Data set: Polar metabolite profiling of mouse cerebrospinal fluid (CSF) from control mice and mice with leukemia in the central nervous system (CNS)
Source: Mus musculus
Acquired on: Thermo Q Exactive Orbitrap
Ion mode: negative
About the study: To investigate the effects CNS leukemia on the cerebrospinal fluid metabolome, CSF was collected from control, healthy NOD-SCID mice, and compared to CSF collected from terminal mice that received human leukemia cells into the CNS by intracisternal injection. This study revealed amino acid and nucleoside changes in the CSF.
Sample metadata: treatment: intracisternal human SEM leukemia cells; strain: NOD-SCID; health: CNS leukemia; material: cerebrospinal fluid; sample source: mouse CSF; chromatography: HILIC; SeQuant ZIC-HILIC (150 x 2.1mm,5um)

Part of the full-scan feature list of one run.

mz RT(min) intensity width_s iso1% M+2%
122.991 4.73 6.7e7 120 - -
275.980 4.73 6.2e7 109 - -
231.983 4.73 2.6e7 106 - -
139.989 4.73 2.3e7 48 - -
203.995 4.73 8.4e6 94 - -
230.981 4.73 7.9e6 92 - -
304.978 4.73 7.0e6 52 - -
174.984 4.76 1.2e7 35 - -
154.985 4.76 1.2e7 120 - -
197.481 4.78 1.4e7 25 - -
185.969 4.78 6.7e6 125 - -
229.959 4.81 8.1e6 88 - -
257.971 4.84 2.2e7 102 - -
204.979 4.84 7.5e6 92 - -
169.992 4.86 1.6e8 114 - -
196.979 4.86 9.1e7 92 - -
197.977 4.86 8.2e6 49 - -
394.758 4.86 5.3e6 6 - -
232.974 4.89 1.9e7 105 - -
244.973 4.89 7.9e6 81 - -
352.971 4.92 3.3e7 104 - -
395.177 4.92 5.3e6 8 - -
260.981 4.97 3.7e7 106 - -
398.957 4.97 9.5e6 86 - -
217.987 4.97 7.0e6 109 - -
275.973 4.99 5.8e6 25 - -
306.967 4.99 5.4e6 26 - -
257.872 4.99 5.1e6 4 - -
139.989 5.02 2.6e7 8 - -
140.982 5.05 2.0e7 108 - -
216.979 5.05 7.9e6 74 - -
260.993 5.07 3.6e7 107 - -
123.999 5.07 1.2e7 108 - -
231.990 5.10 2.7e7 105 - -
353.975 5.10 6.6e6 32 - -
213.992 5.13 1.8e7 108 - -
261.973 5.13 6.0e6 6 - -
301.011 5.15 9.4e6 106 - -
394.754 5.15 6.0e6 6 - -
257.968 5.17 1.9e7 110 - -
259.984 5.18 3.1e8 111 9 -
139.989 5.18 2.3e7 10 - -
257.996 5.18 1.9e7 111 - -
242.982 5.18 1.7e7 101 - -
205.987 5.18 1.4e7 97 - -
245.982 5.18 7.0e6 17 - -
277.975 5.18 6.9e6 38 - -
110.991 5.21 4.5e7 30 - -
233.982 5.21 1.3e7 65 - -
274.980 5.21 9.4e6 70 - -
397.964 5.26 5.9e7 115 - -
394.987 5.26 2.1e7 80 - -
199.010 5.26 1.7e7 106 - -
257.993 5.26 1.6e7 81 - -
303.975 5.31 4.6e7 110 - -
106.996 5.31 1.2e7 101 - -
171.988 5.34 9.2e6 109 - -
147.030 5.39 1.6e7 16 - -
394.750 5.39 5.6e6 7 - -
308.981 5.42 6.1e7 113 - -
276.988 5.42 3.7e7 101 - -
261.996 5.42 6.3e6 85 - -
155.000 5.44 3.7e7 116 - -
172.023 5.44 1.1e7 103 - -
309.985 5.44 1.0e7 97 - -
257.963 5.44 8.0e6 24 - -
395.008 5.44 5.5e6 54 - -
394.761 5.44 5.2e6 7 - -
350.976 5.46 3.3e8 111 14 2
155.993 5.47 2.9e7 114 - -
261.980 5.47 2.8e7 108 - -
215.995 5.47 5.9e6 113 - -
308.991 5.49 9.8e6 101 - -
138.020 5.50 3.0e7 113 - -
261.973 5.50 5.6e6 5 - -
394.945 5.52 2.7e7 105 - -
791.018 5.52 6.2e6 43 - -
394.924 5.55 6.5e6 95 - -
170.995 5.58 1.3e7 103 - -
151.981 5.58 9.0e6 116 - -
153.992 5.58 8.4e6 13 - -
306.986 5.60 6.8e8 113 13 -
153.997 5.63 5.6e8 114 - -
110.991 5.63 4.4e7 11 - -
394.939 5.63 3.3e7 117 - -
277.996 5.63 1.2e7 21 - -
790.942 5.66 8.6e8 86 36 23
139.989 5.66 2.2e7 11 - -
87.883 5.66 2.0e7 76 - -
198.990 5.66 1.4e7 113 - -
153.992 5.66 8.7e6 11 - -
98.743 5.66 7.4e6 125 - -
87.995 5.66 5.2e6 67 - -
398.968 5.67 7.8e6 35 - -
394.966 5.68 4.2e9 122 17 -
87.885 5.68 3.4e7 78 - -
794.939 5.68 2.1e7 79 34 -
321.985 5.68 1.3e7 63 - -
87.996 5.68 1.1e7 68 - -
106.996 5.68 1.1e7 22 - -
791.000 5.68 7.2e6 43 - -
305.970 5.68 6.1e6 8 - -
396.960 5.71 3.6e8 122 - -
394.931 5.71 1.2e7 101 - -
197.987 5.73 1.7e8 116 - -
228.013 5.73 2.3e7 15 - -
293.052 5.73 1.4e7 12 - -
272.002 5.73 9.7e6 22 - -
142.015 5.73 7.8e6 8 - -
103.040 5.76 2.0e7 19 - -
758.971 5.76 1.7e7 49 - -
269.039 5.76 1.3e7 29 - -
305.052 5.76 9.2e6 24 - -
89.024 5.81 2.3e8 6 - -
129.019 5.92 7.5e6 16 - -
89.024 5.95 3.9e8 17 - -
135.030 5.95 2.6e7 17 6 -
105.019 5.95 2.3e7 36 - -
137.105 6.00 5.9e6 17 - -
363.997 6.13 7.8e6 47 - -
362.994 6.18 4.9e7 44 - -
275.013 6.18 3.3e7 50 - -
153.997 6.21 1.6e8 19 - -
129.019 6.21 8.2e6 24 - -
145.014 6.24 6.5e6 30 - -
89.024 6.26 4.4e8 14 - -
89.024 6.39 4.8e8 6 4 -
135.030 6.42 2.3e7 19 - -
129.019 6.42 6.8e6 6 - -
101.024 6.47 5.2e6 36 - -
89.024 6.50 5.6e8 8 - -
145.014 6.50 7.3e6 51 - -
135.030 6.53 2.0e7 5 - -
583.016 6.58 7.9e6 28 - -
187.042 6.61 1.7e8 27 7 1
186.046 6.61 4.1e7 27 - -
129.019 6.61 6.9e6 6 - -
89.024 6.63 5.3e8 10 - -
89.026 6.66 6.8e6 10 - -
223.082 6.69 8.6e6 19 13 -
129.019 6.69 6.9e6 8 - -
261.042 6.71 1.7e7 32 - -
257.982 6.79 7.8e7 3 12 17
90.028 6.79 1.0e7 6 - -
229.987 6.79 6.6e6 3 11 9
89.024 6.84 2.9e8 6 - -
177.041 6.84 6.7e6 73 - -
135.030 6.87 2.0e7 16 - -
89.024 6.90 1.9e8 6 - -
89.024 7.03 1.2e8 8 - -
111.009 7.08 9.7e6 14 - -
135.030 7.11 2.0e7 6 - -
111.009 7.16 1.1e7 5 - -
307.048 7.18 6.5e6 8 9 -
163.025 7.19 3.5e7 10 5 -
335.043 7.19 3.0e7 5 12 3
75.009 7.19 2.7e7 6 - -
116.072 7.19 8.5e6 21 - -
334.047 7.19 7.6e6 5 - -
174.013 7.22 1.0e7 22 - -
323.062 7.22 8.8e6 7 11 -
291.053 7.22 7.2e6 4 9 -
301.057 7.22 5.7e6 9 15 -
364.992 7.24 6.0e8 8 16 9
173.009 7.24 1.5e8 22 - -
89.024 7.24 1.3e8 14 - -
119.035 7.24 2.4e7 6 - -
128.035 7.24 1.9e7 13 - -
247.027 7.24 1.3e7 6 8 -
111.009 7.24 1.3e7 8 - -
363.038 7.24 9.0e6 16 16 -
147.030 7.24 8.8e6 110 - -
146.046 7.24 6.3e6 10 - -
165.997 7.24 6.0e6 10 - -
120.999 7.24 5.5e6 10 - -
235.046 7.26 1.8e7 6 10 -
321.001 7.26 1.8e7 8 14 10
490.990 7.26 6.5e6 5 18 11
331.068 7.26 5.7e6 11 14 -
124.991 7.27 2.1e8 8 2 5
317.019 7.27 2.4e7 5 9 4
172.025 7.27 1.5e7 8 - -
203.020 7.27 1.3e7 16 - -
520.964 7.27 1.1e7 6 15 -
366.997 7.27 9.0e6 8 - -
367.990 7.27 8.8e6 8 10 -
193.036 7.27 7.8e6 10 - -
207.051 7.27 7.3e6 11 - -
231.051 7.27 7.0e6 7 9 -
203.037 7.27 6.5e6 8 - -
187.025 7.27 6.2e6 13 - -
411.025 7.29 8.4e6 5 16 -
335.063 7.30 7.2e7 12 14 -
159.011 7.30 6.7e7 6 5 -
192.052 7.30 2.4e7 6 - -
101.024 7.30 2.0e7 17 - -
285.026 7.30 2.0e7 6 10 -
158.014 7.30 1.5e7 6 - -
217.036 7.30 1.3e7 10 10 -
142.999 7.30 1.1e7 8 5 -
289.057 7.30 1.0e7 8 - -
154.015 7.30 7.8e6 14 - -
76.012 7.30 7.0e6 8 - -
211.025 7.30 6.7e6 8 - -
127.004 7.30 6.6e6 17 - -
263.041 7.30 6.2e6 16 - -
75.009 7.32 2.3e8 5 - -
331.012 7.32 2.0e7 5 13 -
245.011 7.32 9.5e6 6 - -
333.028 7.32 9.3e6 5 7 -
307.067 7.32 7.8e6 13 - -
274.000 7.32 6.3e6 12 13 12
89.024 7.35 8.9e7 10 - -
99.009 7.35 2.7e7 11 - -
233.030 7.35 1.0e7 10 - -
361.023 7.39 1.8e7 9 13 4
115.004 7.40 9.3e7 10 4 -
191.020 7.43 6.6e7 11 6 1
129.019 7.43 4.3e7 16 5 -
391.033 7.43 2.3e7 7 13 3
135.030 7.43 2.1e7 24 - -
383.048 7.43 1.2e7 8 14 3
89.024 7.45 5.4e7 6 - -
100.040 7.45 7.4e6 65 - -
275.041 7.51 7.5e6 13 - -
303.036 7.51 6.0e6 15 - -
105.019 7.56 1.4e8 5 - -
293.052 7.56 7.2e7 37 12 -
261.062 7.56 4.2e7 19 11 -
182.046 7.56 6.0e6 16 - -
375.075 7.58 6.0e6 25 16 -
394.966 7.61 2.1e8 3 17 8
306.986 7.61 2.0e7 3 12 9
257.982 7.61 1.5e7 3 13 22
135.030 7.61 2.1e7 10 - -
171.030 7.61 7.7e6 24 - -
395.968 7.66 3.5e7 3 - -
130.015 7.67 5.3e6 5 - -
105.019 7.69 8.4e8 24 4 1
220.035 7.69 2.4e7 23 - -
253.002 7.69 1.1e7 22 - -
407.065 7.72 1.6e7 27 14 5
219.032 7.91 3.5e8 25 - -
218.036 7.91 8.5e7 25 - -
305.033 7.91 1.6e7 33 - -
221.036 7.91 5.5e6 24 - -
329.033 7.91 5.2e6 16 - -
233.048 7.91 5.1e6 25 - -
304.049 7.96 1.2e7 14 28 -
257.031 7.96 1.2e7 17 - -
293.069 7.96 6.2e6 14 12 -
320.044 7.96 5.9e6 19 - -
248.046 8.03 9.4e6 7 10 32
190.036 8.04 7.8e7 37 - -
249.043 8.04 4.0e7 7 8 2
215.020 8.04 1.2e7 22 10 -
162.041 8.04 5.2e6 48 - -
130.015 8.06 6.2e7 35 - -
135.030 8.06 5.5e7 19 - -
88.004 8.06 2.3e7 29 - -
323.063 8.06 1.3e7 21 11 4
129.019 8.06 1.0e7 30 - -
94.981 8.06 8.1e6 49 - -
279.053 8.06 6.3e6 7 13 -
277.038 8.08 6.8e7 10 9 2
276.041 8.08 1.6e7 9 - -
153.031 8.09 7.6e6 35 - -
465.070 8.09 6.1e6 11 - -
192.052 8.12 7.2e6 29 - -
362.054 8.14 7.7e6 16 19 -
363.038 8.14 7.5e6 11 15 3
335.043 8.20 4.8e8 14 12 -
163.025 8.20 4.1e8 8 - -
334.047 8.20 1.2e8 15 - -
291.053 8.20 7.0e6 14 10 -
369.014 8.22 1.1e7 22 - -
133.014 8.22 6.1e6 19 - -
337.048 8.25 1.2e7 15 - -
154.015 8.30 3.0e7 49 8 -
222.062 8.33 1.6e7 11 7 -
201.041 8.38 6.1e6 30 - -
394.966 8.41 1.0e8 3 16 8
173.009 8.41 1.5e7 32 - -
306.986 8.41 1.2e7 3 11 9
201.052 8.43 1.1e8 10 8 1
136.033 8.43 3.1e7 8 - -
96.970 8.43 1.5e7 6 - -
133.014 8.43 1.3e7 22 - -
154.999 8.43 6.2e6 32 - -
365.084 8.46 1.3e7 11 - -
167.021 8.49 7.6e6 11 - -
337.059 8.51 4.3e7 23 10 3
336.062 8.51 1.1e7 21 - -
163.031 8.51 7.0e6 16 - -
165.040 8.54 3.5e8 11 5 -
278.057 8.54 7.2e7 13 - -
309.064 8.54 5.1e7 13 10 3
104.007 8.54 1.1e7 16 - -
329.073 8.54 1.1e7 10 - -
163.018 8.54 8.2e6 16 - -
328.061 8.54 7.5e6 13 - -
291.084 8.54 6.3e6 17 13 -
281.058 8.54 5.9e6 11 - -
487.040 8.56 1.1e7 10 17 2
308.067 8.56 1.1e7 14 - -
135.030 8.57 2.9e9 13 0 1
163.025 8.57 1.3e9 17 6 -
103.004 8.57 3.1e8 16 - -
136.033 8.57 1.3e8 13 - -
327.057 8.57 6.1e7 13 - -
145.014 8.57 3.8e7 6 - -
299.062 8.57 1.9e7 11 12 -
75.009 8.57 1.8e7 14 - -
271.067 8.57 1.4e7 8 10 -
101.024 8.57 1.1e7 41 - -
117.019 8.57 7.4e6 10 - -
323.008 8.59 7.8e6 10 - -
96.970 8.59 2.2e7 11 - -
135.026 8.59 1.4e7 10 - -
313.024 8.59 1.3e7 8 - -
341.019 8.59 1.2e7 16 - -
459.046 8.59 9.4e6 8 - -
135.023 8.59 7.4e6 10 - -
135.072 8.59 6.9e6 10 - -
279.053 8.61 3.0e8 13 9 -
308.051 8.61 2.1e7 25 - -
306.052 8.62 5.7e7 24 - -
307.048 8.64 2.3e8 24 - -
323.062 8.65 1.2e7 14 - -
117.019 8.65 7.1e6 8 - -
129.019 8.67 1.1e7 17 - -
309.047 8.69 7.3e7 8 13 3
281.052 8.69 3.2e7 8 8 -
321.083 8.69 7.5e6 11 - -
226.939 8.69 5.9e6 8 2 -
190.036 8.70 5.0e7 13 7 -
96.970 8.70 3.3e7 10 - -
145.007 8.70 1.4e7 13 - -
224.941 8.70 7.1e6 8 - -
115.004 8.73 8.1e7 6 - -
379.070 8.73 1.2e7 8 - -
289.037 8.73 7.4e6 6 - -
152.996 8.73 5.9e6 29 - -
146.018 8.75 2.0e8 8 - -
235.046 8.75 5.7e7 7 10 -
407.065 8.75 1.7e7 6 12 -
145.019 8.75 1.6e7 16 - -
71.014 8.75 1.0e7 46 - -
317.033 8.75 7.2e6 6 - -
145.062 8.75 6.3e6 8 - -
217.036 8.75 5.5e6 10 - -
394.966 8.77 3.0e8 3 18 8
306.986 8.77 2.8e7 3 - -
285.026 8.77 1.8e7 16 12 -
145.014 8.78 3.6e9 16 - -
363.038 8.78 5.2e7 11 14 3
147.018 8.78 3.6e7 16 - -
182.988 8.78 2.2e7 14 6 -
362.042 8.78 1.2e7 11 - -
435.060 8.78 8.5e6 7 16 1
180.991 8.80 7.0e7 14 6 -
291.036 8.80 6.8e7 11 11 -
145.020 8.80 2.4e7 14 - -
145.009 8.80 2.4e7 13 - -
145.005 8.80 5.4e6 13 - -
338.045 8.80 5.1e6 12 - -
394.966 8.83 2.6e8 3 15 9
306.986 8.83 2.3e7 3 15 -
145.060 8.83 8.1e6 5 - -
197.808 8.83 7.1e6 5 - -
586.993 8.83 5.2e6 3 16 -
191.020 8.86 1.1e8 14 - -
391.033 8.86 3.4e7 8 12 -
96.970 8.86 2.9e7 6 - -
142.999 8.86 1.1e7 17 - -
390.037 8.86 7.5e6 8 - -
337.042 8.88 4.0e7 11 - -
383.048 8.88 2.5e7 8 15 4
129.019 8.88 8.2e7 13 - -
305.052 8.88 3.2e7 14 - -
231.051 8.88 2.1e7 8 10 -
183.007 8.88 1.3e7 33 - -
379.033 8.88 8.9e6 6 12 -
192.023 8.88 7.0e6 13 - -
105.019 8.91 5.5e7 65 - -
234.062 8.91 8.4e6 12 - -
308.099 8.91 7.6e6 14 15 -
325.042 8.91 6.3e6 10 - -
307.031 8.91 6.1e6 8 8 -
351.038 8.91 5.5e6 11 16 38
365.054 8.94 5.4e7 8 12 -
364.058 8.94 1.4e7 8 - -
231.062 8.94 1.1e7 11 - -
215.033 8.96 9.6e7 30 7 33
96.970 8.96 4.0e7 17 1 39
161.009 8.99 5.9e7 17 - -
87.009 8.99 3.5e7 22 - -
311.062 8.99 1.5e7 12 - -
179.020 8.99 1.1e7 17 - -
195.051 8.99 7.5e6 13 - -
